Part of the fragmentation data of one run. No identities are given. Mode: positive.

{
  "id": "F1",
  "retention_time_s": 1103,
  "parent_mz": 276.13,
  "Mz": [180.1598, 219.8025, 230.2028, 232.7872, 234.0402, 244.1684, 248.1081, 257.2018, 258.1399, 259.0178],
  "intensity": [0.095, 0.102, 0.222, 0.116, 0.244, 0.115, 0.219, 0.170, 1.000, 0.147]
}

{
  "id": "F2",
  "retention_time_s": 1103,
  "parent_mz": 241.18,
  "Mz": [107.9611, 121.0476, 124.9690, 177.0658, 181.0288, 194.9965, 199.1072, 205.0199, 213.0546, 223.0822],
  "intensity": [0.151, 0.060, 0.256, 0.979, 0.058, 0.253, 0.061, 0.124, 0.083, 1.000]
}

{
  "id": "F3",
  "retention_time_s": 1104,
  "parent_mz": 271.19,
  "Mz": [151.0171, 167.1863, 215.1641, 224.9997, 227.1462, 229.0395, 235.2226, 243.1933, 253.0693, 254.1475],
  "intensity": [0.065, 0.042, 0.070, 0.111, 0.045, 0.091, 0.144, 0.092, 1.000, 0.045]
}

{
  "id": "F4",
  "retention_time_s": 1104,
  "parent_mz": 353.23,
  "Mz": [293.1490, 295.0819, 307.1267, 308.1050, 309.0360, 311.3673, 317.2929, 335.1044, 335.8527, 336.3907],
  "intensity": [0.045, 0.055, 0.189, 0.036, 0.051, 0.043, 0.110, 1.000, 0.042, 0.039]
}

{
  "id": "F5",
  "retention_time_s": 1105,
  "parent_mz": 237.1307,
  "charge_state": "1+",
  "Mz": [164.9714, 166.0103, 176.9890, 178.0583, 185.8794, 187.0757, 191.0567, 192.0284, 210.1955, 220.1266],
  "intensity": [0.034, 0.059, 0.222, 1.000, 0.059, 0.136, 0.072, 0.389, 0.032, 0.917]
}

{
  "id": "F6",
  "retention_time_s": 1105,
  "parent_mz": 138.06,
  "Mz": [80.9302, 82.0167, 95.0726, 95.9672, 109.9851, 119.8617],
  "intensity": [0.055, 0.046, 0.214, 1.000, 0.143, 0.176]
}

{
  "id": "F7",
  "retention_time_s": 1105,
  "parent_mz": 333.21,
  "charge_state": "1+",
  "Mz": [205.1130, 259.1004, 269.2040, 271.1429, 273.1981, 275.1952, 287.1845, 297.1713, 301.0835, 315.0576],
  "intensity": [0.038, 0.047, 0.037, 0.040, 0.079, 0.051, 0.181, 0.198, 0.038, 1.000]
}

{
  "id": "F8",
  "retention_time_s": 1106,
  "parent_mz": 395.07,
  "Mz": [123.0651, 151.0866, 168.9898, 235.1051, 249.0706, 253.2002, 267.1426, 349.1611, 359.1162, 377.0981],
  "intensity": [0.077, 0.182, 0.320, 0.228, 0.079, 0.225, 1.000, 0.117, 0.150, 0.549]
}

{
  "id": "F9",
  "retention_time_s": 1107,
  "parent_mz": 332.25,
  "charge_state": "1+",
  "Mz": [286.0864, 287.0919, 296.1541, 304.0844, 314.1215, 314.8881, 332.2528],
  "intensity": [0.067, 0.034, 0.629, 0.036, 1.000, 0.056, 0.092]
}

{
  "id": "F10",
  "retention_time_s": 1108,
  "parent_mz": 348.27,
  "Mz": [174.0721, 259.8447, 266.1879, 284.1255, 301.9688, 303.1744, 312.1177, 329.3458, 330.1738, 331.0968],
  "intensity": [0.111, 0.116, 0.240, 0.095, 0.219, 0.163, 0.127, 0.066, 0.788, 1.000]
}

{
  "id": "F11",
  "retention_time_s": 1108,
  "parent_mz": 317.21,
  "Mz": [149.0295, 174.9603, 189.0376, 211.2062, 215.0839, 243.0745, 253.2134, 261.0876, 271.2046, 299.1543],
  "intensity": [0.120, 0.145, 0.063, 0.055, 0.059, 0.079, 0.173, 0.115, 1.000, 0.445]
}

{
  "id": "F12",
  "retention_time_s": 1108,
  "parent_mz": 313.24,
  "Mz": [171.0554, 199.1392, 213.1752, 231.2264, 249.1811, 267.0683, 277.1347, 285.1895, 295.1185],
  "intensity": [0.065, 0.076, 0.052, 0.057, 0.150, 1.000, 0.098, 0.038, 0.630]
}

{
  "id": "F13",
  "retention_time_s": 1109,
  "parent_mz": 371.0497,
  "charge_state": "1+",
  "Mz": [187.0276, 215.0844, 225.0819, 226.0928, 227.1123, 229.0582, 243.0685, 244.1119, 352.2188, 353.1031],
  "intensity": [0.873, 0.181, 0.176, 0.126, 0.307, 0.680, 0.899, 1.000, 0.099, 0.458]
}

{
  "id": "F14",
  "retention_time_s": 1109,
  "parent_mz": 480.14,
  "Mz": [416.1672, 417.1506, 421.3459, 427.1465, 435.0135, 443.2867, 445.0355, 461.1221, 462.0717, 463.0044],
  "intensity": [0.056, 0.110, 0.045, 0.052, 1.000, 0.066, 0.112, 0.489, 0.310, 0.141]
}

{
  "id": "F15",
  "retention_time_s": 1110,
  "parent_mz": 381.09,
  "Mz": [203.2583, 247.2472, 253.0878, 317.2358, 321.1432, 325.0303, 335.3578, 337.3107, 344.9972, 363.0242],
  "intensity": [0.074, 0.086, 0.283, 0.093, 0.157, 0.079, 0.118, 0.089, 0.229, 1.000]
}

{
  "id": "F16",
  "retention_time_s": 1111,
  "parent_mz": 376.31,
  "Mz": [248.1134, 249.1105, 295.1057, 312.1418, 313.0967, 331.1116, 348.1638, 358.1003, 359.1469],
  "intensity": [0.403, 0.084, 0.032, 0.046, 0.490, 1.000, 0.030, 0.346, 0.146]
}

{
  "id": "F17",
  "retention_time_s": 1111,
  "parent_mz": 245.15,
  "Mz": [161.1250, 175.0435, 177.0105, 185.1179, 189.0566, 199.2015, 203.1297, 209.1307, 217.1326, 227.0912],
  "intensity": [0.115, 0.428, 0.288, 0.087, 0.401, 0.118, 1.000, 0.085, 0.455, 0.479]
}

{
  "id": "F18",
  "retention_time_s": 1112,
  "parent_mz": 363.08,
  "Mz": [175.1229, 217.1463, 218.2003, 230.1235, 235.1634, 236.1623, 317.1146, 327.1211, 344.1892, 345.0760],
  "intensity": [0.090, 0.140, 0.205, 0.090, 0.258, 0.093, 0.137, 0.126, 0.249, 1.000]
}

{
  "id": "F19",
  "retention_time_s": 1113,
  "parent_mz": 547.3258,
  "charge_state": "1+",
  "Mz": [215.0978, 233.0912, 261.1352, 269.3041, 373.2553, 418.9914, 431.2136, 511.1943, 529.1422, 529.9933],
  "intensity": [0.275, 0.354, 0.245, 0.248, 0.197, 0.198, 0.190, 0.421, 1.000, 0.233]
}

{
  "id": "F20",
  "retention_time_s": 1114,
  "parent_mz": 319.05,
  "Mz": [149.1395, 173.0391, 174.0206, 191.1312, 259.0095, 263.0790, 273.0754, 283.0777, 300.2278, 301.1076],
  "intensity": [0.090, 0.423, 0.149, 0.661, 0.159, 0.176, 0.350, 0.181, 0.140, 1.000]
}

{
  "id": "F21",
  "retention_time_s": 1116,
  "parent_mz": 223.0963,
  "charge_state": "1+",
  "Mz": [163.0060, 176.9534, 205.0510],
  "intensity": [0.141, 1.000, 0.136]
}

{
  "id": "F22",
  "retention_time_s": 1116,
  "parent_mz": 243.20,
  "Mz": [165.0585, 187.0240, 189.1664, 197.0285, 201.1765, 207.1207, 211.0114, 215.1108, 225.0375, 226.0312],
  "intensity": [0.038, 0.032, 0.343, 0.059, 0.034, 1.000, 0.168, 0.072, 0.684, 0.031]
}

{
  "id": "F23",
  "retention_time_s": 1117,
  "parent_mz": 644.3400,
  "Mz": [257.1065, 301.1213, 333.0698, 562.0846, 566.2528, 580.1766, 608.3967, 612.1057, 626.1497, 626.9206],
  "intensity": [0.140, 0.641, 0.257, 1.000, 0.115, 0.391, 0.169, 0.196, 0.704, 0.161]
}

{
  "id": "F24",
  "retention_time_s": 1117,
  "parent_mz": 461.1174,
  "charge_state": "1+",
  "Mz": [297.1008, 315.1693, 333.0204, 397.0857, 415.1937, 416.1770, 424.2348, 425.0770, 442.3102, 443.0273],
  "intensity": [0.212, 0.126, 0.115, 0.103, 0.166, 0.095, 0.063, 0.315, 0.392, 1.000]
}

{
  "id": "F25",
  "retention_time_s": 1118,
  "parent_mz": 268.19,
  "Mz": [156.1376, 207.9668, 212.1145, 222.0496, 222.9965, 223.9279, 236.1350, 240.1528, 250.0907, 251.0076],
  "intensity": [0.043, 0.054, 0.035, 0.127, 0.073, 0.053, 0.074, 0.038, 1.000, 0.189]
}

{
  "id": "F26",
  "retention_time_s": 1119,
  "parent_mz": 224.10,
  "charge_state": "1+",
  "Mz": [163.0146, 164.0349, 177.0557, 177.9982, 205.1464, 206.0125],
  "intensity": [0.084, 0.032, 0.319, 1.000, 0.065, 0.062]
}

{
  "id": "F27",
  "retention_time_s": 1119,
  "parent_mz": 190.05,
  "Mz": [118.9829, 133.1463, 134.0154, 147.1335, 148.0518, 148.9635, 162.0823, 171.9936, 173.0089, 174.8658],
  "intensity": [0.052, 0.076, 0.090, 0.087, 0.095, 1.000, 0.106, 0.163, 0.070, 0.036]
}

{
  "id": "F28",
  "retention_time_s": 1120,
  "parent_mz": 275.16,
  "Mz": [211.1284, 213.1669, 215.1096, 217.1060, 218.9321, 229.1047, 233.0609, 239.0824, 247.1167, 257.1254],
  "intensity": [0.083, 0.087, 0.122, 0.074, 0.081, 0.192, 0.072, 0.113, 0.139, 1.000]
}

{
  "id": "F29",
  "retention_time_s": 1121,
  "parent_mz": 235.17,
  "Mz": [82.9079, 149.0452, 175.0474, 177.0426, 179.0667, 189.1324, 193.0129, 198.9998, 207.0624, 217.0293],
  "intensity": [0.086, 0.087, 0.292, 0.090, 0.332, 0.088, 0.117, 0.082, 0.158, 1.000]
}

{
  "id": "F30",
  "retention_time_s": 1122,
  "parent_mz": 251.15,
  "Mz": [133.0502, 144.9856, 179.0944, 189.0850, 201.0375, 202.1168, 203.1019, 209.0503, 215.0182, 233.0792],
  "intensity": [0.155, 0.132, 0.604, 0.438, 0.677, 0.086, 0.236, 0.071, 0.094, 1.000]
}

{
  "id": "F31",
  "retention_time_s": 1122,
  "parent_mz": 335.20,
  "Mz": [203.0340, 217.0166, 226.1037, 231.0211, 245.0411, 259.1207, 271.1403, 277.1346, 289.0718, 317.1065],
  "intensity": [0.526, 0.171, 0.855, 0.651, 0.355, 0.309, 0.352, 0.293, 0.244, 1.000]
}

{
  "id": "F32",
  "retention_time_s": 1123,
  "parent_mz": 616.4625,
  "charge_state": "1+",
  "Mz": [233.0546, 290.8773, 407.2179, 425.2542, 534.3355, 541.2800, 580.0330, 581.0634, 598.2178, 599.1491],
  "intensity": [0.075, 0.065, 0.077, 0.048, 0.047, 0.051, 0.052, 0.121, 0.297, 1.000]
}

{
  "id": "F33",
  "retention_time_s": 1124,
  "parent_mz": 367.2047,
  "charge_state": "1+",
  "Mz": [303.0460, 321.0897, 331.1192, 337.2631, 348.1526, 349.0944, 350.0172, 351.2330, 352.1632, 353.1620],
  "intensity": [0.051, 0.137, 0.165, 0.115, 0.059, 0.722, 0.068, 0.052, 1.000, 0.280]
}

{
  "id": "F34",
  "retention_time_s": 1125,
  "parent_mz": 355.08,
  "Mz": [265.1197, 298.1485, 309.1222, 311.1371, 319.1669, 336.3106, 337.0907, 338.1001],
  "intensity": [0.045, 0.031, 0.106, 0.043, 0.117, 0.119, 1.000, 0.038]
}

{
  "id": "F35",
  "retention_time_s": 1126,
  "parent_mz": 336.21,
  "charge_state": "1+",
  "Mz": [204.0693, 227.1832, 231.1310, 232.1988, 246.0400, 271.1127, 272.0744, 289.0785, 290.1221, 318.0865],
  "intensity": [0.346, 0.620, 0.289, 0.408, 0.383, 0.382, 0.580, 0.337, 0.387, 1.000]
}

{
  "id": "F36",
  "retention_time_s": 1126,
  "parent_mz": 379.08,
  "Mz": [233.1007, 234.1163, 246.0719, 251.0384, 252.0403, 319.1412, 333.1347, 343.0628, 360.2781, 361.0687],
  "intensity": [0.132, 0.073, 0.313, 0.236, 0.095, 0.072, 0.151, 0.138, 0.231, 1.000]
}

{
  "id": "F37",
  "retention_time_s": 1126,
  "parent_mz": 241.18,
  "Mz": [141.0179, 163.0291, 177.2044, 181.0302, 194.9967, 199.0555, 205.0901, 213.0720, 223.0148, 224.1552],
  "intensity": [0.085, 0.076, 0.251, 0.286, 0.133, 0.076, 0.180, 0.069, 1.000, 0.060]
}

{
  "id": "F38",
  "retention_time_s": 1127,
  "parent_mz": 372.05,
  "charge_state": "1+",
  "Mz": [187.1039, 188.0628, 215.1107, 225.1096, 227.0877, 229.1329, 243.1039, 244.0484, 245.1461, 353.0175],
  "intensity": [0.992, 0.249, 0.253, 0.265, 0.291, 0.691, 0.833, 1.000, 0.284, 0.371]
}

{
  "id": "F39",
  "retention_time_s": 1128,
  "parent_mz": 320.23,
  "Mz": [197.0491, 198.2165, 210.0787, 224.0925, 242.1726, 256.2730, 266.1569, 284.1700, 301.2126, 302.1934],
  "intensity": [0.080, 0.094, 0.066, 0.070, 0.094, 0.100, 0.170, 0.491, 0.062, 1.000]
}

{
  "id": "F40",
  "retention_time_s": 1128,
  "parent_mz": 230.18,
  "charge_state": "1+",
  "Mz": [160.2029, 171.0154, 173.9956, 188.1235, 201.9997, 212.0581, 215.2692],
  "intensity": [0.030, 1.000, 0.030, 0.086, 0.055, 0.586, 0.037]
}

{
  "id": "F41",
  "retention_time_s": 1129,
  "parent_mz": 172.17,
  "Mz": [115.9564, 130.0349, 154.1182],
  "intensity": [0.390, 1.000, 0.042]
}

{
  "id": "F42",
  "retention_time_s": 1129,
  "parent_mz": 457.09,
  "Mz": [209.0452, 265.2413, 283.0891, 311.1560, 329.0589, 393.2028, 411.0831, 421.1079, 438.0277, 439.0509],
  "intensity": [0.065, 0.084, 0.182, 0.355, 0.664, 0.110, 0.245, 0.185, 0.260, 1.000]
}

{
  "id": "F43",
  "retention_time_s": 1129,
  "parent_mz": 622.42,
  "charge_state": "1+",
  "Mz": [495.2455, 505.4441, 558.8690, 564.0367, 565.4495, 578.4231, 586.3211, 587.2144, 604.1660, 605.1588],
  "intensity": [0.506, 0.291, 0.293, 0.599, 0.190, 0.236, 0.266, 0.431, 0.703, 1.000]
}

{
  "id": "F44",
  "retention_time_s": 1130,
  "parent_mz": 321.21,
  "Mz": [219.1517, 257.1026, 261.1882, 263.1578, 275.1889, 285.1650, 303.1584],
  "intensity": [0.157, 0.032, 0.030, 0.035, 0.061, 0.108, 1.000]
}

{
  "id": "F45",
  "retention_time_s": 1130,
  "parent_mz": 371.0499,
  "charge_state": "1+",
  "Mz": [187.0886, 201.1174, 215.1489, 225.0706, 227.1278, 229.1325, 243.1026, 244.0921, 315.0486, 353.0341],
  "intensity": [0.980, 0.151, 0.239, 0.299, 0.286, 0.836, 0.962, 1.000, 0.154, 0.423]
}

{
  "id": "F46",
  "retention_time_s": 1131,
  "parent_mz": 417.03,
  "Mz": [154.9538, 253.1574, 255.1486, 289.1247, 324.9858, 371.3252, 380.1274, 381.0326, 398.1780, 399.1167],
  "intensity": [0.097, 0.170, 0.819, 0.138, 1.000, 0.126, 0.083, 0.394, 0.225, 0.439]
}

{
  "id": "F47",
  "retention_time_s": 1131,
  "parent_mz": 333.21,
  "Mz": [223.0170, 269.1939, 273.1093, 275.1756, 287.0589, 291.0847, 297.1205, 315.1529],
  "intensity": [0.070, 0.057, 0.105, 0.040, 0.155, 0.040, 0.214, 1.000]
}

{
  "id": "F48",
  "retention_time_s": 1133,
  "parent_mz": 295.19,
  "Mz": [211.0374, 221.0400, 235.1354, 239.0701, 249.1568, 259.0419, 277.1295, 278.0989],
  "intensity": [0.045, 0.182, 0.064, 0.183, 0.060, 0.086, 1.000, 0.033]
}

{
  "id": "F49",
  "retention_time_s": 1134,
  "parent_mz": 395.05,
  "Mz": [202.7750, 249.1074, 260.2611, 260.8474, 266.9522, 318.7984, 349.1129, 359.0712, 376.3033, 377.1100],
  "intensity": [0.124, 0.159, 0.080, 0.625, 0.195, 1.000, 0.192, 0.142, 0.351, 0.927]
}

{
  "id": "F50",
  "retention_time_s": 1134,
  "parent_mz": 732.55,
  "Mz": [274.1985, 410.0284, 652.3935, 669.2129, 673.2596, 687.3365, 696.3243, 697.3713, 714.1526, 715.0262],
  "intensity": [0.149, 0.298, 0.221, 0.303, 0.296, 0.402, 0.345, 0.380, 1.000, 0.183]
}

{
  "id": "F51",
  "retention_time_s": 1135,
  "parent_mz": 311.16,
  "Mz": [119.0457, 131.0229, 157.0081, 174.9033, 237.0530, 255.0439, 265.0580, 283.1509, 293.0373],
  "intensity": [0.089, 0.066, 0.682, 0.431, 0.181, 0.238, 0.046, 0.034, 1.000]
}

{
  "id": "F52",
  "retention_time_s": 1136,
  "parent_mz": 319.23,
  "Mz": [146.9654, 197.1117, 217.0691, 223.1071, 241.2226, 255.1918, 265.1238, 273.0828, 283.2410, 301.1866],
  "intensity": [0.061, 0.096, 0.114, 0.069, 0.076, 0.080, 0.088, 0.070, 0.336, 1.000]
}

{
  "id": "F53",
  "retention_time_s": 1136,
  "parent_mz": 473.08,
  "Mz": [276.9425, 279.1454, 297.0807, 315.0731, 345.1809, 408.9842, 427.0546, 437.0891, 454.1902, 455.0780],
  "intensity": [0.183, 0.106, 0.131, 0.208, 0.130, 0.164, 0.141, 0.345, 0.265, 1.000]
}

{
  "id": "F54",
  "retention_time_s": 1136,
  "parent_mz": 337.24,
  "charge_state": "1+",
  "Mz": [214.8860, 221.1296, 235.1246, 263.1441, 273.1455, 291.1303, 301.1396, 305.1897, 319.1155, 320.1732],
  "intensity": [0.035, 0.042, 0.036, 0.123, 0.042, 0.079, 0.191, 0.159, 1.000, 0.037]
}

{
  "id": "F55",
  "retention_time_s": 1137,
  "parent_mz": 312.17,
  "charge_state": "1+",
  "Mz": [119.0394, 119.9583, 131.0152, 157.0107, 158.0150, 174.9973, 175.9566, 238.0396, 256.0424, 294.0403],
  "intensity": [0.079, 0.090, 0.088, 0.407, 0.486, 0.240, 0.399, 0.127, 0.143, 1.000]
}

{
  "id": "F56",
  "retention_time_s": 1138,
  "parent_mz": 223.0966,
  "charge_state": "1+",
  "Mz": [147.9284, 149.0849, 163.0236, 172.0862, 176.9790, 181.0459, 187.0706, 195.0186, 204.0988, 205.0175],
  "intensity": [0.054, 0.041, 0.577, 0.048, 1.000, 0.066, 0.037, 0.038, 0.045, 0.568]
}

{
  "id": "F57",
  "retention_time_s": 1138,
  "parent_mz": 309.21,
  "Mz": [207.0091, 231.0740, 235.0215, 247.1824, 249.2155, 263.1707, 273.1395, 281.0983, 291.1576, 292.0105],
  "intensity": [0.129, 0.088, 0.078, 0.049, 0.054, 0.268, 0.167, 0.070, 1.000, 0.046]
}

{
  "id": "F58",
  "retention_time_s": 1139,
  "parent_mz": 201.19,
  "Mz": [145.0562, 159.1167, 173.1204, 183.0732],
  "intensity": [0.086, 0.160, 1.000, 0.573]
}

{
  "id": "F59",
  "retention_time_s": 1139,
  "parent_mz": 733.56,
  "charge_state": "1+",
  "Mz": [605.5714, 613.1670, 671.1351, 680.2512, 689.0904, 696.9405, 700.9929, 714.4254, 715.1060, 716.0710],
  "intensity": [0.106, 0.159, 0.104, 0.143, 0.157, 0.106, 0.090, 0.093, 1.000, 0.109]
}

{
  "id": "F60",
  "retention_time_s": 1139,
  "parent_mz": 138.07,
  "Mz": [69.0781, 81.9514, 95.9485, 96.9391, 110.0052, 120.0140, 123.0519],
  "intensity": [0.064, 0.159, 1.000, 0.734, 0.230, 0.551, 0.095]
}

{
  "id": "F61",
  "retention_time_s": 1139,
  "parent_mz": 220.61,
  "Mz": [160.9975, 164.0685, 175.1063, 178.0836, 179.0827, 192.0934, 193.0998, 202.0090, 203.0391, 204.1368],
  "intensity": [0.183, 0.208, 0.328, 0.253, 0.178, 0.205, 0.346, 0.811, 1.000, 0.160]
}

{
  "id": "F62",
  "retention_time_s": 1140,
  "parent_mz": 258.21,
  "Mz": [130.0599, 199.0022, 212.1410, 213.9935, 215.1630, 215.8474, 216.9767, 230.0629, 240.1178, 240.9641],
  "intensity": [1.000, 0.093, 0.076, 0.034, 0.040, 0.032, 0.035, 0.072, 0.716, 0.182]
}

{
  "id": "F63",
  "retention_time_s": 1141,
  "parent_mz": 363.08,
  "Mz": [217.0776, 230.1566, 235.0687, 236.0578, 303.0576, 317.1196, 318.1281, 327.1285, 344.1901, 345.0939],
  "intensity": [0.107, 0.135, 0.173, 0.108, 0.071, 0.178, 0.065, 0.184, 0.218, 1.000]
}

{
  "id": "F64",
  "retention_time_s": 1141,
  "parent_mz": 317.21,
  "Mz": [217.1302, 229.0893, 243.1917, 245.2099, 253.1064, 257.0196, 271.1175, 281.1121, 289.1651, 299.0770],
  "intensity": [0.056, 0.062, 0.056, 0.066, 0.082, 0.103, 0.418, 0.059, 0.091, 1.000]
}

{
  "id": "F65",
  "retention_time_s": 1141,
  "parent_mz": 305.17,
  "Mz": [163.0347, 197.1277, 241.0201, 245.1245, 259.1843, 263.0301, 269.2013, 277.0609, 287.0861, 288.0298],
  "intensity": [0.086, 0.040, 0.071, 0.092, 0.178, 0.053, 0.123, 0.062, 1.000, 0.079]
}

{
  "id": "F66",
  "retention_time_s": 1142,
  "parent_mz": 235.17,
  "Mz": [120.9527, 163.1150, 165.0313, 175.1036, 179.0665, 189.2117, 193.0621, 198.9769, 207.1069, 217.0553],
  "intensity": [0.102, 0.076, 0.081, 0.349, 0.270, 0.204, 0.155, 0.094, 0.120, 1.000]
}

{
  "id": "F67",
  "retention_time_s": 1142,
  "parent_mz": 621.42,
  "Mz": [429.3349, 483.2648, 517.1433, 563.4589, 564.4267, 574.8821, 577.1747, 585.2906, 603.2405, 604.1100],
  "intensity": [0.079, 0.071, 0.091, 0.211, 0.067, 0.081, 0.150, 0.208, 1.000, 0.152]
}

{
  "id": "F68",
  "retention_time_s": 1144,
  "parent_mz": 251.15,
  "Mz": [163.0084, 179.1445, 191.1195, 193.0235, 201.0372, 205.0900, 214.9825, 223.0892, 233.0835, 234.0618],
  "intensity": [0.068, 0.069, 0.176, 0.068, 0.895, 0.216, 0.074, 0.083, 1.000, 0.061]
}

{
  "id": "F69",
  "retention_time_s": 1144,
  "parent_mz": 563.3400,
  "Mz": [393.0680, 419.2726, 435.0491, 475.4065, 517.0813, 527.2181, 528.2051, 544.5318, 545.1718, 546.2176],
  "intensity": [0.116, 0.476, 0.275, 0.113, 0.226, 0.380, 0.213, 0.395, 1.000, 0.178]
}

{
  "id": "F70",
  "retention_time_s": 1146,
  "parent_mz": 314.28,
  "Mz": [250.3116, 254.1069, 268.2154, 269.1327, 270.0965, 272.1325, 278.2075, 278.9473, 296.1363, 296.9235],
  "intensity": [0.047, 0.091, 0.087, 1.000, 0.042, 0.053, 0.072, 0.042, 0.631, 0.354]
}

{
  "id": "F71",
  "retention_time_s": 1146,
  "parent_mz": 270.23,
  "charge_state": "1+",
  "Mz": [99.8713, 100.9944, 156.0571, 157.0592, 224.0298, 226.2268, 228.0514, 234.1255, 252.0482, 253.0206],
  "intensity": [0.074, 0.032, 0.701, 1.000, 0.085, 0.123, 0.041, 0.035, 0.323, 0.116]
}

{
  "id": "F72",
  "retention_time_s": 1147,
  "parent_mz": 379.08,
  "Mz": [233.1227, 234.1877, 246.1176, 251.0488, 252.2314, 321.1947, 333.1040, 343.1853, 360.1562, 361.0786],
  "intensity": [0.136, 0.062, 0.333, 0.245, 0.071, 0.061, 0.123, 0.144, 0.306, 1.000]
}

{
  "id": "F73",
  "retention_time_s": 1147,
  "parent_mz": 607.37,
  "Mz": [339.1690, 443.3766, 463.3823, 464.2766, 563.1299, 564.4021, 570.8544, 572.2681, 588.4753, 589.1648],
  "intensity": [0.051, 0.054, 1.000, 0.060, 0.076, 0.057, 0.163, 0.071, 0.087, 0.523]
}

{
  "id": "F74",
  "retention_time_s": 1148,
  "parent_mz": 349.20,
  "Mz": [187.0879, 203.1218, 265.0718, 289.1346, 291.1294, 303.2402, 305.1853, 313.1532, 331.1206, 332.0678],
  "intensity": [0.069, 0.060, 0.067, 0.083, 0.112, 0.199, 0.062, 0.191, 1.000, 0.055]
}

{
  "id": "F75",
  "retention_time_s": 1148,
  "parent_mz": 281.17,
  "Mz": [193.1013, 211.0315, 220.9876, 222.9852, 225.1317, 235.2115, 245.0906, 253.0992, 263.0677, 264.3239],
  "intensity": [0.050, 1.000, 0.087, 0.045, 0.059, 0.195, 0.151, 0.053, 0.855, 0.072]
}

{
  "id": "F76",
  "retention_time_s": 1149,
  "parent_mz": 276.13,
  "Mz": [189.1631, 216.1364, 217.2515, 230.1908, 232.1545, 234.0173, 240.1782, 248.1579, 258.0822, 259.0378],
  "intensity": [0.110, 0.081, 0.091, 0.196, 0.140, 0.269, 0.155, 0.162, 1.000, 0.140]
}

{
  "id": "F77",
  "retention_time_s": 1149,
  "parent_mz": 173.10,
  "Mz": [94.9278, 115.9454, 129.0289, 130.0405, 131.0094, 131.8839, 143.0307, 145.0225, 155.0009, 173.0983],
  "intensity": [0.455, 0.072, 0.045, 0.170, 0.145, 0.127, 0.134, 0.616, 0.108, 1.000]
}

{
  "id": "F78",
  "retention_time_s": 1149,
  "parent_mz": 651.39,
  "Mz": [507.2220, 606.1516, 615.1595, 615.7875, 616.3070, 619.0294, 621.0638, 633.0959, 634.0804, 651.3812],
  "intensity": [0.133, 0.015, 0.045, 0.013, 0.013, 0.015, 0.012, 0.088, 0.035, 1.000]
}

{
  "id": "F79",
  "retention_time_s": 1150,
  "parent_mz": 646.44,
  "Mz": [334.3668, 519.1816, 565.3340, 589.4031, 600.2245, 602.1978, 609.9559, 611.0393, 628.0726, 629.0897],
  "intensity": [0.057, 0.090, 0.054, 0.052, 0.050, 0.049, 0.059, 0.195, 0.308, 1.000]
}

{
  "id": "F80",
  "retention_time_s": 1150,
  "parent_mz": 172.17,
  "Mz": [115.9964, 130.0605, 153.9861, 157.1316],
  "intensity": [0.373, 1.000, 0.057, 0.050]
}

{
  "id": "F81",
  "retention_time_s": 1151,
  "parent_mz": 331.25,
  "Mz": [213.1015, 249.1579, 251.0592, 267.1620, 269.0959, 271.1692, 285.1401, 295.0917, 313.1632],
  "intensity": [0.038, 0.074, 0.090, 0.151, 0.389, 0.037, 0.136, 0.207, 1.000]
}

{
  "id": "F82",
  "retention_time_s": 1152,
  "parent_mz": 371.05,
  "Mz": [187.0877, 215.0232, 225.1277, 226.0523, 227.0377, 229.0852, 243.0685, 244.1475, 325.2650, 353.0735],
  "intensity": [0.679, 0.476, 0.216, 0.111, 0.172, 0.462, 0.896, 1.000, 0.110, 0.645]
}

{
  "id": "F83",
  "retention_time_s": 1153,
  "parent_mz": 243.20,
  "Mz": [189.0656, 200.9917, 207.0842, 213.0767, 215.1470, 225.0757, 226.1597],
  "intensity": [0.139, 0.061, 0.982, 0.071, 0.107, 1.000, 0.052]
}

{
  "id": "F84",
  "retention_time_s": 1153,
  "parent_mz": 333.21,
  "Mz": [233.1485, 254.9741, 269.2011, 271.2682, 273.2166, 287.2888, 297.1683, 305.2067, 315.1193, 316.1476],
  "intensity": [0.046, 0.044, 0.082, 0.047, 0.074, 0.146, 0.221, 0.053, 1.000, 0.059]
}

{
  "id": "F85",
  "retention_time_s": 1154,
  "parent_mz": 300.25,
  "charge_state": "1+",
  "Mz": [237.1620, 254.1154, 255.0782, 282.1581, 282.9891],
  "intensity": [0.047, 0.041, 1.000, 0.206, 0.394]
}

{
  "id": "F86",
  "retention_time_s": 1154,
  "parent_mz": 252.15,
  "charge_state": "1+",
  "Mz": [163.0283, 179.0680, 191.0975, 192.0249, 200.1707, 201.0817, 205.0868, 206.0340, 233.0958, 234.0500],
  "intensity": [0.165, 0.186, 1.000, 0.511, 0.520, 0.302, 0.946, 0.564, 0.414, 0.335]
}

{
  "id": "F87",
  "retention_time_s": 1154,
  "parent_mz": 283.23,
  "Mz": [149.0049, 154.9739, 206.9396, 209.0298, 223.0405, 227.0693, 237.1250, 247.2009, 255.0963, 265.0411],
  "intensity": [0.114, 0.321, 0.166, 0.159, 0.066, 0.124, 0.094, 0.149, 0.055, 1.000]
}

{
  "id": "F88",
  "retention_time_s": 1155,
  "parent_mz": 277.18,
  "Mz": [203.0967, 217.1396, 220.9777, 230.9985, 233.0237, 235.1432, 249.1789, 259.0478, 260.0054, 277.1771],
  "intensity": [0.073, 0.155, 0.101, 0.157, 0.063, 0.257, 0.084, 1.000, 0.079, 0.258]
}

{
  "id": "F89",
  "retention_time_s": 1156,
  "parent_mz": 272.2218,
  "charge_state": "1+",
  "Mz": [204.1748, 212.2158, 213.0766, 215.9525, 226.2015, 230.0730, 244.2031, 254.1398, 255.0800, 272.2190],
  "intensity": [0.052, 0.053, 0.051, 0.050, 0.091, 0.069, 0.059, 1.000, 0.588, 0.113]
}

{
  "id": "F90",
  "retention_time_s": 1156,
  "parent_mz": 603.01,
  "Mz": [256.9690, 283.0360, 311.1476, 313.1343, 439.0582, 475.1852, 557.0663, 566.6849, 584.2297, 585.0764],
  "intensity": [0.075, 0.083, 0.108, 0.164, 0.166, 0.105, 0.078, 1.000, 0.183, 0.510]
}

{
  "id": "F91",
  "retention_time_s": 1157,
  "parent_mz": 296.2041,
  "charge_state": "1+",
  "Mz": [167.0489, 224.1215, 236.1162, 250.1723, 251.0103, 252.2685, 254.0600, 260.0596, 278.0958, 279.0747],
  "intensity": [0.123, 0.146, 0.105, 0.159, 0.969, 0.113, 0.093, 0.124, 1.000, 0.193]
}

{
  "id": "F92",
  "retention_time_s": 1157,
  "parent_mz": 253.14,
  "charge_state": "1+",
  "Mz": [181.0161, 191.0836, 192.0629, 193.0057, 200.1334, 201.1143, 206.0564, 207.0679, 234.0834, 235.1155],
  "intensity": [0.292, 0.163, 0.593, 0.978, 0.448, 0.374, 0.669, 1.000, 0.269, 0.632]
}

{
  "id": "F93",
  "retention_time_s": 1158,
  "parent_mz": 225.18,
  "Mz": [164.9729, 179.0306, 183.1041, 189.2144, 197.1439, 207.0823, 208.0607],
  "intensity": [0.053, 0.109, 0.089, 0.154, 0.044, 1.000, 0.036]
}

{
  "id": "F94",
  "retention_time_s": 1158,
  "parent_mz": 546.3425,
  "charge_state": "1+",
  "Mz": [419.1320, 486.0480, 500.1130, 503.2858, 509.9109, 526.6587, 527.3817, 528.1501, 529.0292, 537.6684],
  "intensity": [0.120, 0.150, 0.126, 0.110, 0.134, 0.120, 0.156, 1.000, 0.302, 0.122]
}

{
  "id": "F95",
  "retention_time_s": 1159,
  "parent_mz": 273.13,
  "Mz": [211.0616, 212.9297, 217.1704, 227.1473, 229.0274, 231.0517, 237.1422, 245.0745, 254.1884, 255.0977],
  "intensity": [0.104, 0.196, 0.138, 0.182, 0.191, 0.206, 0.097, 0.120, 0.145, 1.000]
}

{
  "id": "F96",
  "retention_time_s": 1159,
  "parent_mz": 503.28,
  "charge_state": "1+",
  "Mz": [191.0814, 200.1221, 205.0662, 251.1467, 252.1134, 253.1001, 375.2264, 467.2396, 485.0882],
  "intensity": [0.040, 0.037, 0.041, 0.944, 0.405, 1.000, 0.050, 0.042, 0.186]
}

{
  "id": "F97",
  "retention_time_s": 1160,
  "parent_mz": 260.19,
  "Mz": [156.1059, 157.8901, 174.1530, 199.8561, 214.0623, 217.9651, 232.1005, 242.1557],
  "intensity": [0.057, 0.061, 0.104, 1.000, 0.033, 0.041, 0.037, 0.115]
}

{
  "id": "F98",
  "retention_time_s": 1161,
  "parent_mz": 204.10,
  "Mz": [126.0580, 167.9451, 171.0690, 175.0456, 186.0025, 188.9980],
  "intensity": [0.095, 0.072, 0.057, 0.063, 0.162, 1.000]
}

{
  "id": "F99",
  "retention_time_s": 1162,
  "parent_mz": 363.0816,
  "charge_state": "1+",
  "Mz": [189.1572, 217.0294, 230.1569, 235.1315, 236.0297, 303.0668, 317.0703, 327.2533, 344.2844, 345.0906],
  "intensity": [0.115, 0.189, 0.230, 0.512, 0.121, 0.129, 0.170, 0.113, 0.215, 1.000]
}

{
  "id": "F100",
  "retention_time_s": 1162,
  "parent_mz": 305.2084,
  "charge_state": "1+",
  "Mz": [145.0362, 186.9383, 245.0797, 259.0490, 260.0607, 269.1409, 273.0018, 277.1208, 287.0824, 288.0921],
  "intensity": [0.083, 0.163, 0.088, 0.175, 0.340, 0.107, 0.098, 0.100, 1.000, 0.088]
}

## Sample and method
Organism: Spheciospongia vesparium
Instrument: 7T LTQ FT Ultra, Thermo Fisher Scientific
Study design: Dissolved organic matter in reef seawater was profiled to test how sponge metabolism changes its composition. Seawater entering (inhalant) and exiting (exhalent) two Caribbean sponge species was compared with off reef seawater.
Material: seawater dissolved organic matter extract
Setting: near-shore hard bottom reef
Method: reverse phase LC, positive ESI, FT-ICR
Treatment: exhalent seawater
Data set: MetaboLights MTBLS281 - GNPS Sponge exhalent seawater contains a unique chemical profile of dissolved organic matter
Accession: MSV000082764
